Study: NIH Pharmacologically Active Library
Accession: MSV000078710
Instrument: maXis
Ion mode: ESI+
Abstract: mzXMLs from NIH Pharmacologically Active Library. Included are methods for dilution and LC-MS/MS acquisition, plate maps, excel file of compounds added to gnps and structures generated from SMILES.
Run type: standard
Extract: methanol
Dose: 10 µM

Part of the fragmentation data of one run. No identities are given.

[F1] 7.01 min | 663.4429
551.3357 (999) / 607.3904 (904) / 552.3235 (868) / 663.4484 (662) / 439.2085 (589) / 496.3087 (389) / 496.2460 (384) / 496.2769 (363) / 345.1544 (358) / 608.3975 (352)
552.3953 (289) / 495.2733 (279) / 289.0976 (268) / 328.1186 (258)

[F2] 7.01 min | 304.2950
212.2394 (999) / 229.2022 (592) / 111.0064 (514) / 139.0512 (504) / 116.9301 (495) / 274.1597 (485) / 275.1195 (446) / 204.1822 (437) / 117.0700 (427) / 157.0316 (388)
162.9274 (388) / 304.2995 (330) / 212.1421 (320) / 108.9255 (310)

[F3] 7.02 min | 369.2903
369.2922 (999) / 356.2963 (366) / 137.0891 (352) / 173.0100 (345) / 316.2334 (331) / 171.1016 (324) / 93.0714 (317) / 133.0136 (317) / 112.0218 (302) / 225.0061 (302)
186.8997 (281) / 145.0097 (274) / 255.1750 (267) / 272.1599 (267)

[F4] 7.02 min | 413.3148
413.3199 (999) / 175.1082 (214) / 135.1223 (211) / 158.0936 (193) / 203.0718 (193) / 202.0860 (171) / 282.0964 (156) / 299.2001 (149) / 399.2454 (149) / 107.0764 (145)
341.1752 (145) / 286.2132 (142) / 189.1294 (134) / 175.1424 (127)

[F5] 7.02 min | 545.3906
545.3977 (999) / 331.1042 (260) / 329.0869 (256) / 329.1178 (230) / 425.3173 (206) / 133.0718 (196) / 179.1105 (193) / 135.1154 (173) / 141.0251 (173) / 247.0065 (173)
503.3283 (166) / 156.9545 (163) / 216.9821 (163) / 220.9907 (163)

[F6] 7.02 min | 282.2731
197.0809 (999) / 194.1024 (879) / 185.1228 (861) / 212.0264 (810) / 73.0878 (740) / 109.1002 (740) / 166.0726 (706) / 198.1273 (706) / 196.1153 (689) / 182.0822 (672)
135.1223 (655) / 101.0727 (620) / 266.1418 (603) / 184.1183 (586)

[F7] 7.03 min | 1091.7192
577.3328 (999) / 579.3314 (550) / 578.3317 (413) / 409.1454 (393) / 411.1439 (235) / 240.9587 (226) / 242.9553 (195) / 580.3345 (189) / 410.1448 (122) / 188.1699 (73)
537.3945 (70) / 581.2997 (69) / 412.1608 (67) / 168.9379 (61)

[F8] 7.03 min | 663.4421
551.3203 (999) / 552.3384 (949) / 495.2661 (723) / 607.3763 (690) / 345.1661 (491) / 383.1548 (491) / 440.2048 (403) / 554.3623 (386) / 610.3907 (364) / 327.0814 (320)
608.4045 (320) / 663.4466 (320) / 553.3247 (315) / 333.1423 (298)

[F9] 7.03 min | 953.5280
163.1107 (999) / 619.2900 (654) / 675.3323 (414) / 675.3521 (406) / 563.2277 (390) / 620.2942 (390) / 731.3954 (349) / 143.0157 (305) / 675.3747 (288) / 537.3920 (276)
562.2444 (276) / 621.2681 (276) / 731.4293 (260) / 676.3465 (248)

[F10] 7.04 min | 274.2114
258.1844 (999) / 259.1892 (475) / 244.1691 (164) / 230.1537 (110) / 260.1953 (99) / 174.0904 (75) / 242.1524 (65) / 231.1582 (56) / 245.1751 (54) / 243.1599 (48)

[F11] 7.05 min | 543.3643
329.1036 (999) / 540.3855 (632) / 219.0018 (442) / 275.0626 (402) / 170.0357 (327) / 210.9727 (321) / 222.9893 (316) / 234.0033 (310) / 235.0105 (310) / 263.0380 (299)
401.1446 (299) / 127.0134 (281) / 188.9870 (281) / 133.1031 (276)

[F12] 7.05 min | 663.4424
551.3320 (999) / 495.2626 (584) / 607.3889 (385) / 345.1510 (355) / 439.1931 (339) / 383.1323 (335) / 663.4434 (325) / 289.0927 (249) / 552.3270 (239) / 440.2520 (212)
401.2278 (209) / 656.8059 (193) / 109.1105 (183) / 496.2712 (176)

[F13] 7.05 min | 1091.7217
577.3306 (999) / 579.3326 (738) / 409.1466 (489) / 578.3353 (426) / 240.9565 (356) / 580.3341 (314) / 411.1438 (183) / 410.1399 (115) / 537.3928 (94) / 242.9555 (90)
577.0989 (72) / 412.1539 (69) / 329.2064 (60) / 241.9574 (59)

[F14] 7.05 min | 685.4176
539.3840 (999) / 173.0790 (830) / 255.9863 (815) / 400.2561 (738) / 245.7193 (722) / 143.0152 (707) / 235.0396 (707) / 537.4079 (707) / 180.9532 (676) / 235.9682 (645)
589.4092 (645) / 629.3646 (645) / 681.4461 (630) / 199.0922 (615)

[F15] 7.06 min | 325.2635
180.9400 (999) / 162.9366 (979) / 105.0654 (757) / 154.9535 (666) / 116.9250 (646) / 95.9934 (616) / 186.2254 (565) / 190.9485 (525) / 184.1020 (515) / 102.0656 (474)
176.1209 (474) / 195.0575 (474) / 196.9244 (474) / 254.9619 (464)

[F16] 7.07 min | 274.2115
258.1830 (999) / 259.1891 (573) / 244.1690 (175) / 230.1549 (136) / 260.1975 (129) / 249.1299 (112) / 174.0894 (73) / 231.1554 (71) / 243.1614 (63) / 261.1970 (58)
245.1727 (57) / 172.0244 (55) / 228.1335 (55) / 193.7836 (54)

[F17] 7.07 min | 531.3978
105.0004 (999) / 143.0147 (837) / 106.9933 (240) / 105.0695 (174) / 235.9957 (168) / 136.0656 (159) / 221.0054 (153) / 224.9523 (153) / 175.1529 (147) / 263.1306 (147)
147.0251 (141) / 149.1323 (141) / 160.0189 (141) / 132.8323 (138)

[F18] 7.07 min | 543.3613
234.9581 (999) / 162.9372 (939) / 540.4017 (820) / 247.0378 (773) / 541.4314 (749) / 236.9570 (725) / 539.3934 (678) / 103.0533 (619) / 128.9498 (619) / 157.0318 (619)
165.9392 (619) / 235.0017 (619) / 245.0272 (619) / 332.1112 (619)

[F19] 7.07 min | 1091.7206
577.3334 (999) / 579.3304 (614) / 578.3416 (358) / 409.1489 (313) / 240.9578 (228) / 580.3346 (186) / 242.9546 (142) / 411.1410 (91) / 581.3357 (82) / 538.3895 (77)
410.1544 (72) / 241.9621 (52) / 537.3889 (44)

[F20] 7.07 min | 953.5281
163.1119 (999) / 675.3559 (933) / 563.2285 (774) / 619.2991 (608) / 731.4168 (498) / 107.0478 (453) / 205.1170 (450) / 676.3647 (369) / 620.2881 (354) / 149.0559 (295)
416.1832 (295) / 767.3459 (291) / 537.3599 (273) / 537.3953 (262)

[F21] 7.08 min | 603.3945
537.3915 (999) / 538.3944 (458) / 217.2048 (217) / 562.8391 (213) / 341.2707 (205) / 564.4457 (205) / 404.1880 (194) / 601.5469 (186) / 135.1177 (178) / 146.9596 (178)
528.3424 (170) / 255.2258 (166) / 405.2051 (166) / 439.2170 (162)

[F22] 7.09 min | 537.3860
369.2058 (999) / 216.9853 (439) / 535.3111 (368) / 385.1641 (313) / 370.2220 (298) / 385.1945 (293) / 144.9630 (288) / 98.1130 (273) / 133.0302 (273) / 344.8242 (267)
477.6566 (267) / 149.1225 (257) / 235.9901 (257) / 508.4216 (257)

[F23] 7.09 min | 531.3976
105.0001 (999) / 143.0153 (959) / 115.0219 (624) / 130.0074 (253) / 161.0325 (253) / 144.9630 (239) / 162.9756 (198) / 77.9177 (187) / 85.8972 (187) / 216.9858 (184)
283.2439 (176) / 385.1452 (176) / 403.1805 (176) / 385.1863 (173)

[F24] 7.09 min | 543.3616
540.3930 (999) / 329.1068 (606) / 202.9695 (455) / 333.1148 (455) / 216.9857 (415) / 331.1041 (399) / 220.9705 (376) / 218.9924 (365) / 509.1333 (365) / 162.9375 (359)
233.9544 (348) / 346.1597 (342) / 148.0937 (337) / 456.1624 (314)

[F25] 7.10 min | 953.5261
563.2243 (999) / 163.1095 (937) / 619.2906 (759) / 731.3959 (702) / 675.3591 (648) / 676.3480 (611) / 620.2883 (475) / 513.2472 (392) / 205.1258 (297) / 564.2253 (289)
539.4130 (248) / 219.1008 (239) / 565.2320 (231) / 300.8028 (227)

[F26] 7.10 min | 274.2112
274.2114 (999) / 198.1243 (470) / 181.1057 (460) / 185.1242 (460) / 160.0767 (450) / 171.1044 (450) / 213.1435 (410) / 259.1816 (400) / 258.2137 (370) / 157.1140 (360)
165.8058 (340) / 199.1314 (310) / 250.9698 (290) / 258.1146 (280)

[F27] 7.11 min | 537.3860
537.3917 (999) / 369.2035 (42) / 371.2085 (16) / 370.2035 (13) / 234.2220 (12) / 423.8357 (12) / 203.7839 (11) / 301.1442 (11) / 358.1974 (11) / 387.1760 (11)
269.7184 (11) / 273.1024 (11) / 274.1263 (10) / 447.8846 (10)

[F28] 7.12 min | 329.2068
180.9406 (999) / 208.9800 (668) / 136.9341 (493) / 162.9329 (428) / 213.1199 (402) / 139.9843 (383) / 218.9847 (357) / 175.0103 (350) / 154.9606 (344) / 162.9739 (344)
166.9840 (344) / 182.9442 (324) / 120.9236 (311) / 194.9236 (311)

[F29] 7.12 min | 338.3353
163.1482 (999) / 307.1772 (960) / 205.1927 (901) / 234.9943 (881) / 93.0462 (862) / 97.0962 (803) / 267.0869 (783) / 251.1145 (764) / 114.9027 (744) / 224.1107 (685)
170.0717 (666) / 216.1437 (646) / 216.9873 (646) / 238.9797 (627)

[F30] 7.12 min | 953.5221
163.1106 (999) / 563.2268 (856) / 564.2236 (684) / 149.0574 (498) / 415.1763 (490) / 731.3991 (446) / 675.3703 (438) / 676.3535 (430) / 732.4060 (422) / 537.4017 (366)
159.0802 (338) / 620.2899 (334) / 205.1241 (314) / 711.2762 (287)

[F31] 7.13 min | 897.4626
563.2180 (999) / 675.3311 (767) / 537.3929 (701) / 619.2813 (681) / 712.2851 (589) / 107.0528 (569) / 149.0566 (529) / 513.2501 (503) / 675.3649 (476) / 415.1953 (443)
538.3926 (443) / 383.3390 (423) / 539.3736 (423) / 143.0767 (417)

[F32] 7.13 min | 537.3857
537.3917 (999) / 369.2054 (45) / 370.2043 (16) / 143.0138 (16) / 371.1986 (15) / 385.1743 (15) / 535.0785 (15) / 162.9689 (13) / 363.4184 (13) / 223.0631 (12)
480.1340 (11) / 369.2661 (11) / 497.3366 (11) / 116.0255 (10)

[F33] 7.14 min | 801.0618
749.3597 (999) / 677.3553 (976) / 537.3911 (944) / 544.8636 (913) / 544.3657 (865) / 543.8752 (850) / 403.1434 (810) / 752.3609 (810) / 331.1025 (802) / 460.2764 (802)
545.8763 (692) / 252.9682 (661) / 329.1162 (661) / 273.0335 (653)

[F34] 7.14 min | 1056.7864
538.3964 (999) / 537.3931 (809) / 539.3950 (528) / 540.3938 (155) / 541.3934 (41)

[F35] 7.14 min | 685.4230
685.4273 (999) / 293.1330 (285) / 275.0563 (217) / 230.0794 (213) / 394.3083 (200) / 171.0930 (196) / 231.9339 (196) / 507.1558 (183) / 385.1688 (179) / 537.3943 (174)
667.7760 (170) / 538.3973 (162) / 182.0441 (157) / 255.1488 (157)

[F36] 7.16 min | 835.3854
149.0364 (999) / 537.4028 (842) / 340.0046 (704) / 666.1953 (641) / 408.9900 (521) / 325.2810 (452) / 382.9962 (440) / 668.2213 (415) / 501.0226 (408) / 667.2092 (396)
407.7769 (390) / 368.9875 (377) / 381.9962 (377) / 410.9890 (371)

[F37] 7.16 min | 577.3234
577.3265 (999) / 240.9576 (934) / 241.9597 (647) / 168.9343 (574) / 242.9550 (537) / 179.1076 (527) / 108.0134 (500) / 197.1309 (490) / 243.9584 (481) / 225.9473 (462)
553.3824 (444) / 409.1354 (435) / 191.1794 (407) / 188.9650 (398)

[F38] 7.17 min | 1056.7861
538.3963 (999) / 537.3932 (871) / 539.3944 (558) / 540.3964 (178)

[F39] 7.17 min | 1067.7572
553.3660 (999) / 329.2170 (357) / 143.0194 (348) / 554.3741 (305) / 554.2845 (302) / 537.3947 (282) / 330.2201 (262) / 555.4745 (210) / 551.3338 (170) / 551.3881 (167)
538.3853 (158) / 553.2454 (158) / 550.3759 (141) / 163.1059 (138)

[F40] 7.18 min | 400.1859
296.1269 (999) / 278.1171 (354) / 297.1294 (340) / 358.1464 (336) / 197.1208 (210) / 250.1218 (209) / 196.1113 (200) / 279.1220 (170) / 260.1090 (162) / 254.1177 (154)
330.1167 (135) / 242.1153 (124) / 168.0928 (110) / 193.0894 (109)

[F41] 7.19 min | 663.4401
551.3222 (999) / 607.3842 (969) / 439.2105 (708) / 495.2651 (544) / 608.3854 (431) / 552.3243 (360) / 401.2235 (327) / 345.1607 (321) / 402.2253 (268) / 346.1690 (220)
497.2675 (220) / 383.1416 (193) / 496.2665 (184) / 608.4344 (152)

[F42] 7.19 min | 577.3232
242.9523 (999) / 240.9612 (902) / 168.9417 (657) / 109.1105 (605) / 537.4208 (517) / 577.3287 (491) / 119.0836 (464) / 143.0079 (456) / 182.9290 (447) / 129.0447 (412)
575.3783 (412) / 178.1659 (403) / 332.2923 (403) / 199.1001 (394)

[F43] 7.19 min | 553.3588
550.6314 (999) / 551.3510 (423) / 298.3499 (378) / 60.9898 (350) / 283.1374 (344) / 161.0327 (339) / 221.2271 (327) / 231.1922 (316) / 510.3711 (288) / 550.1146 (288)
310.3287 (277) / 181.1030 (271) / 419.1575 (265) / 520.1616 (265)

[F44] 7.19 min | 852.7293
143.0164 (999) / 329.2229 (584) / 145.0095 (448) / 538.3869 (443) / 161.0251 (410) / 330.2046 (306) / 295.0826 (288) / 537.4485 (254) / 191.2015 (245) / 303.3003 (231)
334.1244 (231) / 543.8861 (221) / 322.3196 (217) / 567.3713 (217)

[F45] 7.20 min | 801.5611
543.3611 (999) / 537.3975 (871) / 543.8649 (604) / 677.3329 (588) / 750.3627 (577) / 220.9792 (561) / 749.3718 (545) / 751.3559 (454) / 459.2778 (433) / 403.1476 (411)
234.9578 (395) / 543.9153 (369) / 329.1033 (363) / 544.3762 (358)

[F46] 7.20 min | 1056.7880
538.3960 (999) / 537.3943 (949) / 539.3940 (576) / 540.3947 (170) / 541.3931 (43)

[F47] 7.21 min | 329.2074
180.9487 (999) / 146.9277 (922) / 162.9353 (922) / 116.9313 (797) / 182.9361 (797) / 134.9433 (739) / 245.0067 (739) / 204.9834 (643) / 116.9882 (577) / 156.9419 (577)
168.9758 (538) / 250.8091 (538) / 156.8596 (528) / 157.9859 (528)

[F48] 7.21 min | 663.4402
551.3279 (999) / 607.3856 (877) / 495.2642 (616) / 552.3321 (392) / 663.4487 (369) / 608.3885 (347) / 439.1953 (345) / 553.3368 (205) / 609.3960 (202) / 345.1646 (185)
401.2142 (138) / 496.2758 (129) / 419.2293 (127) / 45.9150 (122)

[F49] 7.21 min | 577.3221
240.9610 (999) / 143.0166 (313) / 168.9307 (309) / 240.9911 (282) / 411.1354 (263) / 242.9539 (255) / 105.0368 (210) / 247.1284 (198) / 153.0491 (195) / 409.1413 (195)
410.1439 (195) / 222.9518 (191) / 129.9893 (179) / 251.1812 (179)

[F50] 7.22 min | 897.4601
163.1103 (999) / 107.0497 (637) / 219.1725 (628) / 563.2297 (612) / 564.2221 (612) / 620.2822 (612) / 415.1753 (588) / 537.3936 (508) / 108.0508 (475) / 361.1612 (443)
341.3036 (427) / 675.3582 (411) / 193.0749 (403) / 365.2085 (395)

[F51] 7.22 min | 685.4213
537.4021 (999) / 219.1716 (613) / 273.2673 (590) / 115.1441 (579) / 183.1014 (545) / 327.2431 (534) / 95.0849 (522) / 319.6651 (511) / 355.0632 (511) / 683.4438 (511)
177.1128 (500) / 201.8708 (500) / 291.0959 (477) / 117.1110 (454)

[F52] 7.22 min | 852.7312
143.0175 (999) / 329.2136 (317) / 338.3390 (219) / 133.0525 (209) / 204.7999 (193) / 145.0154 (189) / 114.0936 (183) / 755.4934 (180) / 808.0894 (166) / 299.7303 (163)
330.2258 (163) / 163.1497 (160) / 543.3898 (157) / 537.3923 (150)

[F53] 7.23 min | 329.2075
116.9314 (999) / 162.9342 (926) / 144.9346 (588) / 180.9464 (580) / 215.0950 (540) / 148.9233 (516) / 56.9882 (475) / 181.0530 (451) / 140.9353 (443) / 173.0022 (443)
182.9472 (443) / 120.9414 (427) / 140.9755 (419) / 177.9934 (419)

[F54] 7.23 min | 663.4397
551.3256 (999) / 607.3886 (554) / 439.1953 (465) / 495.2623 (462) / 345.1607 (460) / 552.3356 (371) / 496.2690 (361) / 289.1003 (341) / 402.2297 (297) / 608.3867 (274)
401.2200 (213) / 290.1049 (163) / 601.4590 (151) / 345.2126 (141)

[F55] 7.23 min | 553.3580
225.0401 (999) / 355.0618 (541) / 299.0632 (458) / 268.0014 (450) / 550.6203 (450) / 208.0399 (427) / 277.2102 (412) / 98.9251 (404) / 160.0517 (389) / 272.1270 (381)
292.1838 (381) / 285.0118 (374) / 207.0338 (366) / 208.1261 (359)

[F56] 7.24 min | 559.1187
557.4696 (999) / 557.5676 (999) / 151.1492 (887) / 234.1708 (872) / 173.1383 (840) / 224.0547 (824) / 357.0659 (824) / 267.9950 (793) / 437.4293 (777) / 96.0890 (761)
225.0437 (761) / 90.0130 (745) / 451.0589 (745) / 121.0991 (730)

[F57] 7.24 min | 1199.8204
537.3914 (999) / 538.3950 (394) / 685.4260 (160) / 539.3920 (142) / 686.4333 (122) / 540.4025 (59) / 689.2541 (54) / 535.1259 (43) / 503.0775 (42) / 219.1717 (41)

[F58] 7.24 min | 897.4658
563.2280 (999) / 537.3912 (787) / 143.0128 (779) / 619.2941 (757) / 163.1094 (620) / 415.1793 (613) / 381.2791 (583) / 472.2433 (560) / 538.3853 (545) / 107.0475 (515)
620.2963 (462) / 177.1712 (416) / 317.1791 (416) / 286.2569 (401)

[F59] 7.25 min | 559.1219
135.1207 (999) / 95.0829 (821) / 281.0775 (780) / 557.4772 (780) / 357.0387 (739) / 556.9752 (739) / 226.0342 (712) / 349.1808 (684) / 145.1006 (671) / 185.1296 (657)
557.3558 (657) / 360.1293 (643) / 369.2439 (643) / 121.1034 (629)

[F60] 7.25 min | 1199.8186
537.3939 (999) / 538.3968 (483) / 539.3937 (165) / 685.4343 (93) / 540.3798 (43)

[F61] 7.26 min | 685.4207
685.4263 (999) / 273.1558 (556) / 387.2192 (500) / 133.0870 (481) / 537.3644 (481) / 143.0175 (462) / 607.5856 (452) / 537.4045 (443) / 155.9461 (434) / 423.2343 (434)
173.0911 (396) / 237.2509 (396) / 99.0419 (386) / 538.3806 (386)

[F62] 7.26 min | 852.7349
143.0160 (999) / 329.2101 (376) / 538.3911 (365) / 338.3347 (261) / 161.0240 (233) / 115.0197 (200) / 569.4501 (148) / 695.9877 (145) / 340.3115 (143) / 286.7520 (140)
107.0248 (137) / 337.1977 (137) / 86.9352 (132) / 169.1207 (129)

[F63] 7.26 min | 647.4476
291.1152 (999) / 537.3896 (819) / 124.8356 (692) / 403.1761 (692) / 305.2204 (666) / 243.1396 (653) / 486.4930 (653) / 235.1281 (628) / 475.3192 (602) / 148.1155 (589)
400.2758 (589) / 424.2135 (576) / 612.4278 (576) / 161.1033 (564)

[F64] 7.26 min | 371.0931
368.4192 (999) / 105.0695 (529) / 253.1661 (521) / 268.2728 (470) / 257.2669 (461) / 225.1582 (452) / 312.2357 (452) / 353.3962 (435) / 113.9023 (401) / 369.3866 (401)
131.0831 (393) / 320.1137 (393) / 135.1114 (384) / 307.2161 (384)

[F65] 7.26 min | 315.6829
141.0328 (999) / 133.0977 (561) / 141.0193 (452) / 110.9744 (390) / 122.1351 (390) / 314.1660 (383) / 115.0139 (370) / 216.9854 (342) / 162.1002 (335) / 161.0913 (329)
163.1028 (329) / 296.2566 (315) / 146.9358 (308) / 142.0409 (301)

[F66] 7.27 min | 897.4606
163.1111 (999) / 537.3793 (843) / 619.2766 (793) / 563.2252 (731) / 149.0593 (580) / 107.0483 (569) / 675.3649 (486) / 538.4025 (480) / 895.5685 (368) / 565.2402 (340)
147.0757 (329) / 323.1943 (324) / 732.4446 (285) / 215.1796 (279)

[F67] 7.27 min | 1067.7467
553.3632 (999) / 537.3947 (573) / 538.4030 (479) / 293.1882 (361) / 555.3761 (325) / 551.3385 (317) / 329.1889 (309) / 525.4547 (272) / 553.2734 (256) / 542.9028 (244)
149.1298 (235) / 157.1814 (215) / 163.1409 (207) / 264.1614 (207)

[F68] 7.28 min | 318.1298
141.0202 (999) / 114.0104 (606) / 143.0182 (344) / 133.1017 (283) / 142.0280 (266) / 161.0955 (266) / 162.0996 (242) / 178.1205 (222) / 116.0080 (214) / 216.9806 (199)
105.0687 (163) / 146.0767 (118) / 124.9757 (112) / 96.9964 (110)

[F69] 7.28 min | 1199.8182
537.3936 (999) / 538.3932 (292) / 539.3954 (138) / 685.4258 (130) / 686.4323 (97)

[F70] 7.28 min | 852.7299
143.0163 (999) / 537.3943 (608) / 144.0204 (530) / 329.2185 (451) / 123.9697 (391) / 161.0295 (361) / 96.9885 (331) / 163.1459 (301) / 513.3836 (301) / 162.0241 (289)
210.8135 (289) / 231.9554 (283) / 288.2029 (283) / 135.1198 (271)

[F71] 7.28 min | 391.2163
149.0213 (999) / 391.2142 (649) / 240.1691 (500) / 150.0182 (470) / 160.0867 (440) / 109.0987 (430) / 165.8621 (420) / 161.1335 (410) / 171.0909 (410) / 150.0962 (390)
118.0065 (370) / 268.1292 (370) / 305.1889 (370) / 357.2867 (350)

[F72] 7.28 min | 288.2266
288.2301 (999) / 272.1991 (672) / 258.1865 (468) / 232.1696 (317) / 217.1371 (254) / 230.1523 (245) / 247.1658 (201) / 216.1390 (195) / 194.7849 (173) / 189.1245 (163)
245.1842 (163) / 231.1653 (148) / 249.1285 (148) / 92.9215 (145)

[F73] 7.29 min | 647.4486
647.4525 (999) / 537.3946 (767) / 441.2825 (669) / 538.4146 (660) / 347.1775 (437) / 531.5767 (437) / 348.1975 (428) / 134.0668 (410) / 428.3144 (410) / 442.3045 (392)
549.3585 (392) / 291.1087 (384) / 552.7552 (374) / 130.1549 (366)

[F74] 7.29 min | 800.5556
543.8807 (999) / 543.3729 (951) / 544.3683 (818) / 749.3574 (759) / 537.3904 (679) / 329.0960 (636) / 750.3605 (604) / 375.1685 (539) / 509.1506 (518) / 220.9962 (449)
460.2607 (427) / 542.3751 (427) / 273.0413 (417) / 164.9277 (390)

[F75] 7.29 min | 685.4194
629.3489 (999) / 137.1076 (903) / 185.1214 (903) / 235.1676 (903) / 284.9279 (807) / 408.2714 (788) / 254.1518 (769) / 649.4448 (769) / 239.1277 (749) / 537.3818 (749)
415.1693 (730) / 607.4429 (730) / 84.0678 (711) / 148.1130 (711)

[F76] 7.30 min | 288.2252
288.2292 (999) / 272.1982 (908) / 273.2047 (463) / 258.1818 (314) / 259.1833 (114) / 217.1398 (111) / 230.1504 (100) / 232.1721 (94) / 256.1609 (89) / 245.1663 (84)
274.2116 (70) / 150.1985 (62) / 120.0825 (57) / 189.1126 (56)

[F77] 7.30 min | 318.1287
141.0212 (999) / 143.0201 (656) / 216.9849 (489) / 103.0551 (481) / 142.0233 (452) / 144.9159 (438) / 105.0611 (394) / 158.1208 (394) / 186.1382 (379) / 222.1456 (372)
161.0951 (357) / 234.9942 (343) / 215.0449 (335) / 162.9729 (328)

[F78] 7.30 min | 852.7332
143.0150 (999) / 337.1058 (413) / 329.2157 (400) / 537.3941 (351) / 115.0205 (304) / 167.1461 (192) / 194.1963 (175) / 104.0699 (169) / 322.3106 (169) / 330.2307 (169)
515.7355 (169) / 112.0194 (162) / 149.1344 (162) / 336.2330 (162)

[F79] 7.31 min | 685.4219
538.3918 (999) / 514.2720 (767) / 537.3732 (753) / 114.0934 (695) / 186.1246 (695) / 223.0721 (695) / 538.3342 (695) / 608.4092 (680) / 318.1611 (666) / 288.6827 (652)
539.3876 (637) / 423.6596 (623) / 683.5860 (623) / 147.0610 (608)

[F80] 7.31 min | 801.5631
749.3602 (999) / 543.3634 (645) / 331.1048 (524) / 545.3688 (524) / 544.3752 (367) / 143.0202 (347) / 329.1077 (328) / 376.1830 (324) / 375.1992 (298) / 543.8639 (288)
375.6774 (282) / 537.3779 (282) / 459.2740 (279) / 460.2735 (269)

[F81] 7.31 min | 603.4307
538.3910 (999) / 537.3950 (726) / 517.3693 (663) / 542.3468 (590) / 133.0822 (563) / 213.1635 (509) / 266.0991 (490) / 344.1403 (472) / 404.1912 (472) / 179.9982 (454)
229.1416 (445) / 151.1049 (436) / 562.4319 (427) / 543.3259 (418)

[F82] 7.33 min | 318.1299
141.0203 (999) / 114.0108 (624) / 133.0978 (228) / 143.0189 (156) / 178.1253 (136) / 161.0945 (134) / 116.0057 (127) / 115.0164 (123) / 143.0850 (109) / 131.0866 (83)
181.1084 (83) / 138.0934 (82) / 162.9858 (81) / 112.9865 (79)

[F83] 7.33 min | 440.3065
245.1769 (999) / 195.1408 (624) / 246.1837 (467) / 233.1517 (446) / 269.1144 (335) / 174.0880 (304) / 183.1283 (299) / 123.1313 (279) / 340.3261 (279) / 167.1417 (269)
241.1109 (269) / 159.1061 (264) / 384.2504 (254) / 95.0868 (249)

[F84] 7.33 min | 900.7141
537.3871 (999) / 109.1009 (945) / 226.1774 (923) / 675.3401 (912) / 121.1020 (901) / 173.1288 (869) / 538.3851 (858) / 415.1769 (847) / 163.1145 (836) / 219.1745 (825)
563.2245 (825) / 209.1465 (815) / 228.1910 (815) / 564.2442 (749)

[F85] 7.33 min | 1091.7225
577.3331 (999) / 409.1454 (347) / 579.3311 (340) / 578.3330 (301) / 580.3334 (218) / 411.1440 (200) / 240.9572 (174) / 242.9566 (154) / 537.3849 (135) / 143.0163 (86)
410.1476 (68) / 412.1461 (54) / 243.9658 (52) / 582.3538 (41)

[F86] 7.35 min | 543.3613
540.3972 (999) / 218.9958 (689) / 261.0425 (620) / 541.4536 (558) / 134.1292 (482) / 218.9766 (441) / 180.9492 (413) / 541.3970 (400) / 123.1226 (393) / 102.0676 (386)
122.9327 (379) / 231.9584 (372) / 292.0817 (365) / 331.1217 (344)

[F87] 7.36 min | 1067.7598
553.3691 (999) / 537.3922 (594) / 538.4023 (300) / 143.0164 (192) / 554.3817 (170) / 539.3826 (151) / 551.4045 (149) / 552.4164 (141) / 330.2211 (139) / 313.1754 (132)
555.3709 (128) / 499.2569 (122) / 556.3780 (120) / 239.9535 (114)

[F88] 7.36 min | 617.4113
617.4196 (999) / 240.9610 (979) / 579.3325 (423) / 242.9539 (416) / 577.3246 (416) / 409.1499 (398) / 578.3370 (326) / 186.9459 (290) / 168.9356 (218) / 222.9550 (205)
149.1347 (153) / 317.0054 (153) / 359.1141 (153) / 246.2344 (143)

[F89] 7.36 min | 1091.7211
577.3347 (999) / 579.3319 (428) / 409.1441 (307) / 578.3371 (278) / 240.9602 (222) / 580.3281 (147) / 410.1518 (134) / 537.3970 (120) / 242.9535 (108) / 411.1369 (95)
538.3911 (77) / 581.3385 (74) / 241.9648 (62) / 412.1483 (60)

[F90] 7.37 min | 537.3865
537.3925 (999) / 496.2947 (64) / 497.2946 (53) / 369.2038 (31) / 216.9846 (16) / 385.1675 (11) / 370.2074 (11) / 89.0036 (10) / 496.2345 (10) / 308.0539 (9)
186.0895 (9) / 199.1623 (9) / 386.2367 (9) / 436.3349 (9)

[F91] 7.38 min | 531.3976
143.0168 (999) / 104.9999 (997) / 115.0171 (237) / 306.1244 (224) / 362.1874 (150) / 418.2595 (130) / 106.9971 (109) / 195.0296 (104) / 57.0588 (102) / 119.0163 (98)
216.9842 (98) / 529.3859 (98) / 145.0119 (96) / 401.3078 (96)
